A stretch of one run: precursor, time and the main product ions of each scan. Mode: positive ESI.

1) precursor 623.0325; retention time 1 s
peaks <- data.frame(mz = c(287.944, 289.944, 291.940, 331.954, 351.961, 353.958, 393.970, 395.964, 413.977, 415.973, 455.987, 457.983, 475.994, 477.988, 540.005, 541.012, 558.017, 623.033),
  intensity = c(6, 8, 5, 15, 10, 7, 28, 6, 18, 16, 24, 9, 23, 40, 100, 15, 32, 80))

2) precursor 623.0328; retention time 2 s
peaks <- data.frame(mz = c(287.945, 289.944, 331.950, 351.961, 353.955, 373.966, 393.970, 413.976, 415.972, 455.988, 457.983, 475.994, 477.990, 478.988, 540.006, 541.009, 558.018, 623.032),
  intensity = c(4, 6, 12, 11, 5, 5, 22, 16, 14, 21, 9, 24, 39, 6, 100, 14, 32, 86))

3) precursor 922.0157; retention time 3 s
peaks <- data.frame(mz = c(165.076, 421.994, 577.126, 644.020, 728.547, 789.994, 922.017),
  intensity = c(3, 3, 3, 3, 3, 6, 100))

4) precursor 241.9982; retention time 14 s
peaks <- data.frame(mz = c(109.075, 116.991, 118.088, 153.006, 154.007, 160.966, 162.993, 163.986, 164.992, 190.988, 191.990, 192.983, 206.965, 214.008, 218.948, 218.984, 219.984, 220.983),
  intensity = c(12, 13, 12, 13, 10, 12, 54, 11, 18, 68, 14, 15, 11, 13, 10, 100, 18, 24))

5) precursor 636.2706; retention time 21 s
peaks <- data.frame(mz = c(97.027, 127.037, 130.050, 132.101, 133.086, 133.109, 145.048, 163.058, 164.061, 230.082, 238.074, 248.151, 258.134, 274.087, 276.144, 325.094, 326.121, 373.090),
  intensity = c(17, 38, 12, 100, 7, 6, 64, 42, 8, 9, 10, 6, 14, 11, 39, 12, 13, 6))

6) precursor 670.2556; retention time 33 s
peaks <- data.frame(mz = c(120.080, 121.085, 127.036, 145.047, 163.059, 166.085, 167.085, 168.070, 178.078, 204.077, 238.091, 258.138, 262.128, 264.075, 310.129, 325.075, 326.114, 328.124),
  intensity = c(43, 3, 8, 8, 13, 100, 6, 2, 2, 2, 2, 3, 3, 2, 9, 2, 2, 2))

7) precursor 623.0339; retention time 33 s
peaks <- data.frame(mz = c(267.940, 287.947, 291.931, 331.953, 351.962, 393.970, 395.966, 413.977, 415.966, 455.987, 457.988, 475.996, 477.986, 478.985, 540.006, 541.011, 558.019, 623.031),
  intensity = c(5, 8, 5, 13, 8, 20, 5, 16, 12, 20, 6, 26, 39, 6, 100, 12, 32, 89))

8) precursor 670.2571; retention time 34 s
peaks <- data.frame(mz = c(116.071, 120.079, 121.081, 127.038, 131.045, 145.048, 149.062, 163.046, 163.062, 166.085, 167.086, 168.075, 171.114, 264.050, 271.083, 299.094, 310.122, 326.118),
  intensity = c(3, 51, 5, 21, 4, 17, 5, 4, 11, 100, 12, 4, 4, 3, 3, 3, 7, 4))

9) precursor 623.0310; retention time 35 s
peaks <- data.frame(mz = c(269.942, 287.951, 289.940, 329.956, 331.954, 351.959, 393.970, 413.976, 415.969, 455.987, 457.984, 475.993, 477.987, 478.988, 540.007, 541.013, 558.012, 623.031),
  intensity = c(5, 6, 7, 5, 13, 10, 24, 15, 11, 19, 6, 23, 35, 9, 100, 11, 30, 95))

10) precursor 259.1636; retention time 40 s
peaks <- data.frame(mz = c(125.071, 151.124, 152.129, 165.139, 179.116, 181.131, 182.136, 193.133, 195.112, 200.093, 207.020, 211.137, 217.096, 223.111, 223.143, 224.146, 241.157, 257.144),
  intensity = c(13, 15, 39, 48, 16, 100, 21, 26, 11, 10, 15, 54, 11, 18, 42, 11, 15, 15))

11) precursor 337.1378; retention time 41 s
peaks <- data.frame(mz = c(103.053, 107.048, 111.052, 121.063, 131.050, 141.064, 184.075, 188.069, 219.019, 243.112, 259.106, 260.114, 289.115, 290.120, 301.110, 302.098, 319.121, 320.139),
  intensity = c(20, 11, 14, 18, 13, 21, 10, 10, 9, 29, 100, 35, 56, 11, 57, 8, 16, 10))

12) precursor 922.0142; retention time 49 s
peaks <- data.frame(mz = c(205.100, 261.074, 275.985, 297.137, 301.083, 335.111, 465.089, 484.199, 518.210, 586.140, 791.015, 922.013),
  intensity = c(4, 4, 3, 3, 3, 4, 4, 3, 3, 3, 4, 100))

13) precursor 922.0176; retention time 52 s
peaks <- data.frame(mz = c(205.094, 261.021, 366.121, 398.126, 440.164, 460.169, 922.015),
  intensity = c(5, 3, 3, 4, 3, 4, 100))

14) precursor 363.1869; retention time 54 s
peaks <- data.frame(mz = c(121.065, 146.062, 147.067, 170.058, 188.068, 188.106, 203.112, 221.134, 229.061, 235.084, 239.138, 243.134, 271.143, 283.172, 313.170, 339.218, 343.174, 363.189),
  intensity = c(24, 11, 4, 5, 17, 12, 5, 5, 5, 5, 5, 55, 9, 8, 9, 5, 7, 100))

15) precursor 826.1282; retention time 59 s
peaks <- data.frame(mz = c(146.056, 188.070, 189.076, 205.068, 205.093, 477.970, 539.995, 621.851, 622.029, 622.922, 623.024, 624.030),
  intensity = c(4, 63, 10, 3, 12, 2, 2, 2, 100, 2, 11, 4))

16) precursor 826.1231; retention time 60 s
peaks <- data.frame(mz = c(146.061, 159.096, 188.068, 189.041, 189.076, 205.097, 206.106, 540.003, 621.864, 622.031, 623.034),
  intensity = c(7, 2, 59, 2, 8, 14, 3, 3, 3, 100, 15))

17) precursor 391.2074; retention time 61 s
peaks <- data.frame(mz = c(99.040, 149.022, 150.092, 164.107, 168.096, 188.070, 195.110, 196.117, 197.104, 212.129, 216.127, 229.149, 230.137, 231.128, 307.166, 309.179, 355.181, 357.194),
  intensity = c(8, 11, 9, 12, 7, 15, 78, 23, 9, 28, 9, 20, 100, 8, 40, 13, 14, 8))

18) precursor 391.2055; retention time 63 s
peaks <- data.frame(mz = c(116.064, 149.020, 152.073, 164.106, 182.084, 188.070, 194.116, 195.113, 210.116, 212.125, 216.122, 230.137, 231.138, 242.098, 307.169, 309.176, 355.179, 373.186),
  intensity = c(5, 5, 5, 16, 5, 6, 9, 27, 6, 19, 8, 100, 9, 6, 21, 9, 15, 5))

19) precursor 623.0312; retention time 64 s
peaks <- data.frame(mz = c(287.948, 289.944, 291.936, 331.955, 333.949, 351.959, 353.959, 393.971, 413.973, 415.973, 455.988, 457.988, 475.994, 477.990, 540.007, 541.011, 558.020, 623.031),
  intensity = c(5, 6, 4, 13, 5, 9, 6, 24, 14, 13, 19, 9, 24, 35, 100, 12, 31, 89))

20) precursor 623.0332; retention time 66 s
peaks <- data.frame(mz = c(125.989, 269.935, 289.946, 290.926, 331.950, 351.962, 393.969, 395.970, 413.974, 415.971, 455.983, 457.981, 475.995, 477.989, 540.007, 541.011, 558.017, 623.032),
  intensity = c(5, 6, 7, 6, 12, 7, 21, 6, 15, 12, 22, 6, 22, 36, 100, 13, 31, 90))

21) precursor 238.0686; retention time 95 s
peaks <- data.frame(mz = c(103.055, 105.051, 120.074, 121.065, 122.053, 132.044, 133.050, 134.048, 160.041, 161.013, 161.047, 162.050, 175.094, 176.072, 178.048, 179.055, 179.082, 188.041),
  intensity = c(11, 9, 7, 12, 9, 7, 37, 6, 15, 9, 100, 7, 6, 53, 92, 8, 6, 6))

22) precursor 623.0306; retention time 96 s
peaks <- data.frame(mz = c(287.944, 289.944, 291.936, 331.952, 351.961, 353.955, 393.968, 395.962, 413.976, 415.973, 455.990, 457.983, 475.991, 477.989, 540.006, 541.006, 558.021, 623.031),
  intensity = c(7, 8, 6, 12, 11, 6, 27, 5, 16, 14, 24, 6, 27, 41, 100, 12, 39, 85))

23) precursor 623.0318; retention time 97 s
peaks <- data.frame(mz = c(289.942, 290.928, 291.943, 331.953, 351.959, 373.963, 393.969, 413.976, 415.970, 455.987, 457.981, 475.992, 477.990, 478.988, 540.007, 541.007, 558.018, 623.033),
  intensity = c(8, 5, 5, 15, 11, 5, 24, 15, 15, 23, 9, 20, 43, 5, 100, 9, 29, 97))

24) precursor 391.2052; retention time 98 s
peaks <- data.frame(mz = c(114.068, 164.073, 164.103, 175.081, 194.116, 212.130, 216.099, 229.157, 230.137, 231.141, 246.083, 248.147, 307.169, 309.151, 311.161, 355.152, 355.187, 373.200),
  intensity = c(7, 10, 7, 7, 12, 23, 9, 21, 100, 19, 7, 12, 25, 8, 11, 12, 19, 7))

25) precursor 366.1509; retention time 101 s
peaks <- data.frame(mz = c(114.074, 131.036, 134.023, 148.067, 174.083, 175.091, 181.094, 188.110, 190.121, 191.125, 197.133, 209.123, 213.078, 244.093, 301.154, 317.153, 339.221, 364.152),
  intensity = c(7, 6, 6, 8, 6, 11, 8, 7, 100, 14, 6, 6, 7, 8, 13, 5, 7, 7))

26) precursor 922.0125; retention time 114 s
peaks <- data.frame(mz = c(298.174, 441.156, 518.879, 622.015, 713.943, 789.992, 790.953, 922.012),
  intensity = c(3, 3, 2, 3, 2, 3, 3, 100))

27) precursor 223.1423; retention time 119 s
peaks <- data.frame(mz = c(95.067, 134.061, 136.096, 137.116, 142.984, 149.108, 150.110, 151.104, 158.973, 166.097, 177.106, 179.124, 180.094, 191.112, 192.119, 223.139),
  intensity = c(5, 5, 7, 6, 5, 100, 7, 6, 5, 6, 12, 5, 5, 36, 5, 19))

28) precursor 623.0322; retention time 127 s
peaks <- data.frame(mz = c(269.938, 287.944, 289.943, 331.952, 351.960, 353.953, 393.970, 413.978, 415.974, 455.987, 457.980, 475.996, 477.990, 478.991, 540.005, 541.004, 558.015, 623.032),
  intensity = c(4, 6, 7, 13, 8, 6, 22, 15, 14, 20, 6, 22, 37, 5, 100, 12, 29, 81))

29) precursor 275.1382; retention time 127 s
peaks <- data.frame(mz = c(97.074, 103.033, 103.055, 105.065, 120.083, 121.034, 121.062, 122.065, 137.065, 144.076, 155.038, 155.079, 156.050, 156.085, 187.079, 215.118, 216.106, 257.117),
  intensity = c(4, 5, 14, 4, 5, 6, 79, 12, 9, 6, 5, 100, 5, 7, 5, 5, 7, 10))

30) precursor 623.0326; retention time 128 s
peaks <- data.frame(mz = c(289.942, 329.954, 331.955, 351.960, 353.958, 393.972, 413.974, 415.971, 455.987, 457.987, 475.993, 477.988, 478.986, 540.007, 541.009, 558.019, 559.024, 623.033),
  intensity = c(9, 6, 15, 8, 6, 27, 18, 13, 17, 7, 24, 38, 5, 100, 9, 32, 5, 81))

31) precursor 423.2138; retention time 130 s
peaks <- data.frame(mz = c(103.056, 111.059, 121.062, 122.069, 179.111, 198.090, 209.132, 213.123, 225.077, 225.123, 226.127, 255.131, 264.119, 267.133, 268.125, 285.141, 303.124, 423.211),
  intensity = c(15, 8, 64, 9, 6, 7, 6, 10, 6, 67, 12, 36, 7, 55, 6, 32, 6, 100))

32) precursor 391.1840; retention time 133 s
peaks <- data.frame(mz = c(121.061, 132.043, 132.996, 144.059, 149.024, 151.074, 153.059, 198.089, 198.117, 209.150, 213.092, 227.142, 231.111, 243.129, 255.096, 255.133, 389.170, 391.184),
  intensity = c(6, 5, 5, 5, 8, 6, 7, 5, 5, 5, 6, 6, 7, 8, 5, 9, 14, 100))

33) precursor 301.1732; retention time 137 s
peaks <- data.frame(mz = c(98.063, 102.052, 110.058, 116.072, 121.066, 129.060, 132.099, 141.103, 142.104, 157.137, 158.093, 158.118, 169.096, 181.096, 211.110, 224.153, 243.154, 283.126),
  intensity = c(8, 11, 9, 8, 14, 9, 8, 14, 10, 14, 18, 100, 15, 9, 17, 8, 10, 9))

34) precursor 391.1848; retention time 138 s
peaks <- data.frame(mz = c(121.064, 133.061, 144.104, 147.048, 149.023, 151.088, 191.113, 198.100, 216.118, 225.119, 227.126, 243.133, 244.126, 255.125, 299.139, 300.138, 389.169, 391.181),
  intensity = c(9, 4, 4, 3, 4, 16, 3, 3, 4, 9, 5, 8, 3, 6, 12, 3, 5, 100))

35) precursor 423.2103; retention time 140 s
peaks <- data.frame(mz = c(121.063, 122.066, 209.129, 213.116, 223.111, 225.122, 226.129, 228.103, 255.132, 264.126, 267.132, 268.131, 285.142, 286.138, 303.155, 341.151, 389.164, 423.212),
  intensity = c(47, 7, 4, 7, 5, 71, 9, 5, 28, 11, 70, 17, 43, 9, 11, 7, 6, 100))

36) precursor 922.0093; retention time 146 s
peaks <- data.frame(mz = c(179.083, 208.098, 225.959, 245.054, 267.095, 305.144, 535.186, 593.251, 829.254, 919.385, 922.021),
  intensity = c(3, 5, 3, 4, 3, 13, 3, 3, 3, 3, 100))

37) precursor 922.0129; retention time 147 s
peaks <- data.frame(mz = c(203.091, 208.096, 244.057, 305.136, 350.092, 443.126, 533.262, 595.633, 824.205, 922.017),
  intensity = c(3, 9, 5, 9, 4, 3, 5, 4, 3, 100))

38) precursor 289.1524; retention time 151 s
peaks <- data.frame(mz = c(98.092, 103.049, 110.059, 121.063, 122.070, 149.072, 153.057, 169.054, 169.094, 170.100, 174.052, 203.068, 215.079, 229.112, 252.185, 271.144, 287.174, 289.151),
  intensity = c(5, 7, 5, 63, 6, 4, 5, 5, 100, 18, 5, 6, 8, 4, 5, 10, 6, 54))

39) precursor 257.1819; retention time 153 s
peaks <- data.frame(mz = c(96.068, 103.058, 108.066, 121.062, 122.082, 137.106, 138.109, 165.139, 166.145, 179.153, 180.153, 193.168, 195.147, 209.166, 221.163, 222.168, 239.175, 240.175),
  intensity = c(5, 6, 10, 27, 5, 53, 6, 31, 7, 100, 9, 22, 9, 25, 30, 4, 28, 5))

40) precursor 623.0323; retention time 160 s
peaks <- data.frame(mz = c(289.944, 329.953, 331.953, 349.957, 351.961, 373.964, 393.971, 413.976, 415.970, 455.985, 457.988, 475.993, 477.988, 478.990, 540.006, 541.011, 558.016, 623.031),
  intensity = c(9, 5, 11, 6, 10, 5, 21, 16, 16, 21, 6, 23, 36, 6, 100, 11, 35, 95))

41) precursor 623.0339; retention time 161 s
peaks <- data.frame(mz = c(287.947, 290.926, 311.947, 331.955, 351.959, 393.968, 395.967, 413.978, 415.974, 455.988, 457.982, 475.993, 477.987, 478.977, 540.008, 541.011, 558.014, 623.033),
  intensity = c(7, 6, 6, 15, 7, 23, 7, 15, 14, 19, 7, 24, 39, 7, 100, 12, 30, 92))

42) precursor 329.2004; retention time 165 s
peaks <- data.frame(mz = c(103.055, 121.063, 187.127, 191.116, 201.137, 209.128, 233.038, 233.163, 249.160, 265.175, 279.165, 280.173, 281.184, 282.191, 311.194, 312.203, 327.082, 327.185),
  intensity = c(15, 24, 14, 16, 14, 36, 28, 14, 15, 14, 47, 17, 71, 16, 100, 19, 20, 21))

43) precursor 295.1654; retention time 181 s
peaks <- data.frame(mz = c(121.064, 149.065, 149.088, 167.087, 177.102, 179.110, 181.097, 182.101, 196.128, 202.117, 207.112, 219.125, 250.188, 251.177, 262.122, 265.100, 265.148, 295.162),
  intensity = c(6, 5, 3, 9, 3, 3, 89, 8, 3, 9, 3, 3, 3, 4, 4, 4, 9, 100))

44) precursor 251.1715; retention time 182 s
peaks <- data.frame(mz = c(121.074, 122.084, 123.093, 135.090, 137.106, 147.088, 157.082, 175.120, 204.176, 205.171, 206.176, 233.164, 234.106, 234.166, 251.175),
  intensity = c(8, 12, 2, 4, 3, 3, 2, 4, 2, 10, 3, 100, 3, 25, 71))

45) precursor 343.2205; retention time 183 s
peaks <- data.frame(mz = c(121.058, 149.070, 177.139, 219.150, 233.162, 251.174, 261.156, 263.180, 265.189, 279.170, 281.188, 293.182, 311.190, 325.208, 326.227, 327.077, 341.193, 343.221),
  intensity = c(24, 17, 28, 46, 15, 56, 23, 15, 16, 61, 28, 30, 46, 26, 18, 27, 20, 100))

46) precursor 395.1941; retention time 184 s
peaks <- data.frame(mz = c(103.052, 116.071, 121.064, 136.072, 137.069, 140.071, 155.081, 188.080, 231.109, 243.113, 257.125, 258.133, 275.139, 276.147, 315.171, 379.155, 393.204, 395.199),
  intensity = c(8, 5, 100, 6, 20, 5, 27, 5, 6, 6, 23, 8, 87, 12, 10, 6, 6, 82))

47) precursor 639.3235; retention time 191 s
peaks <- data.frame(mz = c(116.068, 187.146, 215.135, 218.101, 221.126, 236.112, 251.141, 263.137, 265.152, 279.132, 293.149, 295.165, 313.174, 323.156, 331.185, 341.169, 359.183, 463.184),
  intensity = c(23, 23, 22, 34, 22, 26, 32, 90, 56, 37, 46, 100, 68, 49, 59, 36, 26, 20))

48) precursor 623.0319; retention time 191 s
peaks <- data.frame(mz = c(289.935, 329.955, 331.955, 351.958, 373.962, 393.970, 413.978, 415.971, 416.963, 455.987, 457.986, 475.993, 477.990, 540.007, 541.007, 558.018, 559.010, 623.032),
  intensity = c(6, 6, 10, 10, 6, 22, 10, 15, 6, 22, 7, 23, 34, 100, 10, 32, 6, 93))

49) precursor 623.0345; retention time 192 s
peaks <- data.frame(mz = c(269.934, 289.944, 291.940, 329.958, 331.952, 351.961, 393.971, 413.973, 415.969, 455.989, 457.978, 475.993, 477.989, 478.977, 540.006, 541.010, 558.020, 623.033),
  intensity = c(5, 9, 5, 7, 9, 8, 26, 14, 12, 20, 7, 23, 36, 6, 100, 12, 33, 83))

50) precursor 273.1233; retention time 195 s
peaks <- data.frame(mz = c(121.062, 134.056, 144.080, 162.011, 162.054, 163.056, 164.056, 168.076, 182.090, 185.065, 196.111, 202.094, 213.130, 221.134, 226.106, 240.112, 271.173, 273.127),
  intensity = c(9, 9, 6, 8, 100, 9, 5, 10, 5, 5, 8, 5, 5, 5, 5, 5, 6, 43))

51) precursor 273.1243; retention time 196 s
peaks <- data.frame(mz = c(103.053, 121.064, 125.107, 144.079, 159.091, 162.053, 168.079, 180.129, 193.138, 196.114, 198.117, 200.146, 211.097, 240.113, 256.132, 271.163, 271.184, 273.124),
  intensity = c(11, 21, 9, 15, 12, 100, 13, 9, 12, 11, 9, 9, 29, 22, 9, 11, 11, 29))

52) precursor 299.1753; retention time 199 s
peaks <- data.frame(mz = c(121.068, 150.115, 151.121, 175.085, 183.115, 187.084, 202.094, 208.119, 219.145, 225.155, 253.184, 265.150, 266.131, 266.162, 279.202, 297.178, 297.218, 299.174),
  intensity = c(5, 11, 19, 4, 4, 4, 4, 9, 5, 4, 7, 5, 4, 5, 5, 10, 4, 100))

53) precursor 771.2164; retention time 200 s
peaks <- data.frame(mz = c(175.037, 177.047, 207.064, 208.067, 259.098, 283.062, 288.098, 301.069, 323.055, 351.102, 379.193, 409.080, 435.277, 462.236, 463.123, 651.186, 705.141, 736.199),
  intensity = c(36, 10, 100, 10, 10, 20, 9, 66, 8, 14, 9, 9, 8, 10, 19, 9, 11, 9))

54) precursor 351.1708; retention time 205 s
peaks <- data.frame(mz = c(103.052, 121.062, 122.067, 131.048, 203.116, 215.110, 229.097, 231.112, 232.118, 233.121, 274.185, 302.176, 321.178, 351.169),
  intensity = c(6, 41, 5, 3, 4, 2, 3, 100, 12, 2, 3, 4, 2, 39))

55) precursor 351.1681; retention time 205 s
peaks <- data.frame(mz = c(103.054, 107.050, 121.063, 122.063, 131.049, 138.128, 201.101, 202.108, 203.118, 231.112, 232.066, 232.115, 269.183, 274.183, 302.177, 320.195, 349.155, 351.168),
  intensity = c(9, 4, 61, 7, 8, 4, 3, 3, 9, 100, 3, 18, 3, 3, 7, 2, 4, 42))

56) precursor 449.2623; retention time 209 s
peaks <- data.frame(mz = c(110.071, 121.063, 144.101, 181.123, 189.076, 192.105, 227.129, 241.153, 251.174, 271.061, 279.166, 293.186, 311.185, 329.159, 329.208, 330.206, 431.243, 449.264),
  intensity = c(5, 31, 5, 4, 6, 6, 4, 4, 9, 6, 6, 5, 10, 12, 69, 4, 4, 100))

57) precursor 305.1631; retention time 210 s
peaks <- data.frame(mz = c(103.053, 118.064, 121.062, 130.118, 157.083, 169.096, 185.107, 186.109, 187.100, 187.121, 198.049, 202.053, 215.113, 286.213, 288.199, 305.164),
  intensity = c(6, 3, 33, 2, 2, 3, 100, 19, 4, 2, 2, 2, 3, 2, 6, 28))

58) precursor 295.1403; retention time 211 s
peaks <- data.frame(mz = c(121.064, 138.033, 141.040, 152.008, 153.039, 164.009, 166.022, 169.036, 170.019, 177.048, 181.030, 195.067, 235.180, 261.161, 264.166, 278.109, 293.189, 295.143),
  intensity = c(32, 13, 28, 24, 11, 11, 16, 100, 17, 9, 13, 9, 8, 8, 12, 14, 8, 17))

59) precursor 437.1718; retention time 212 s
peaks <- data.frame(mz = c(110.064, 121.063, 213.100, 224.124, 233.086, 316.058, 336.067, 349.071, 366.091, 367.076, 378.004, 378.095, 379.017, 379.081, 379.101, 380.100, 420.138, 421.135),
  intensity = c(5, 15, 4, 5, 4, 7, 5, 12, 10, 15, 5, 100, 4, 16, 19, 5, 19, 13))

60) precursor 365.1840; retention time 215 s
peaks <- data.frame(mz = c(97.074, 103.053, 107.046, 120.082, 121.063, 122.065, 131.045, 217.130, 245.127, 246.131, 365.185),
  intensity = c(6, 4, 2, 5, 43, 4, 3, 2, 100, 14, 72))

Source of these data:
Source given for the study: animalia
Acquired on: maXis
Preparation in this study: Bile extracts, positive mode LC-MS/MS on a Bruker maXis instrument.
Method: positive mode LC-MS/MS, maXis
Material: bile
Data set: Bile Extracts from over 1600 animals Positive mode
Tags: Bile Acids, Animals, Bile Salts
